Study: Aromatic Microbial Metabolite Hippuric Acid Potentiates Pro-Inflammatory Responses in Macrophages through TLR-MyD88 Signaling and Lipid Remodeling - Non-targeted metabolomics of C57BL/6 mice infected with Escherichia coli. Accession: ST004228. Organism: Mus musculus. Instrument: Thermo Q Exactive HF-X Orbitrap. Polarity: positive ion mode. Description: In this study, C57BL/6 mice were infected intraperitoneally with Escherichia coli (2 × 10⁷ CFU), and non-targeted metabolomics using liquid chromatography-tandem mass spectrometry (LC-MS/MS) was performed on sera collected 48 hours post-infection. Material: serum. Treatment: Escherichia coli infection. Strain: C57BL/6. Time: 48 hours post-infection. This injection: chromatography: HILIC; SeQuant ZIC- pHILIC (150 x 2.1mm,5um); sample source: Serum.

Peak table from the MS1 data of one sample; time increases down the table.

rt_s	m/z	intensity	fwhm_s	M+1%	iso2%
120	90.0916	5.8e5	26	-	-
120	176.9717	3.9e5	8	-	-
120	120.0659	2.7e5	10	-	-
122	88.0760	4.4e6	55	-	-
122	224.1286	3.6e6	17	16	-
122	53.0231	1.5e6	16	-	-
122	53.0235	1.3e6	16	-	-
122	369.3522	1.3e6	8	28	-
122	213.0954	8.7e5	12	-	-
122	168.0693	4.8e5	13	-	-
122	147.0808	4.5e5	13	-	-
122	85.0763	3.7e5	11	-	-
122	221.6721	3.2e5	17	-	-
122	75.0555	3.1e5	17	-	-
123	112.0872	8.8e5	15	-	-
123	213.0926	4.8e5	12	-	-
123	125.1077	3.2e5	17	-	-
123	95.0607	3.0e5	10	-	-
123	389.2542	2.9e5	13	-	-
123	58.0654	2.7e5	10	-	-
124	234.0776	2.7e6	16	8	-
124	122.0815	2.4e6	18	-	-
124	61.0400	2.2e6	26	-	-
124	212.1005	1.1e6	13	-	-
124	315.1589	9.0e5	12	-	-
124	74.0603	3.4e5	48	-	-
124	357.3005	3.0e5	25	-	-
124	212.0710	2.8e5	17	-	-
125	222.1129	5.6e5	12	-	-
125	102.0665	4.3e5	15	-	-
125	250.0514	3.4e5	17	-	-
125	126.0553	3.1e5	19	-	-
125	102.1280	2.9e5	47	-	-
126	215.0947	4.2e5	15	-	-
128	59.0607	1.9e6	185	-	-
129	212.0909	7.9e5	13	-	-
133	135.1172	3.4e5	49	-	-
138	298.1146	3.6e5	47	-	-
138	320.2590	3.3e5	43	-	-
141	114.0665	4.3e5	53	-	-
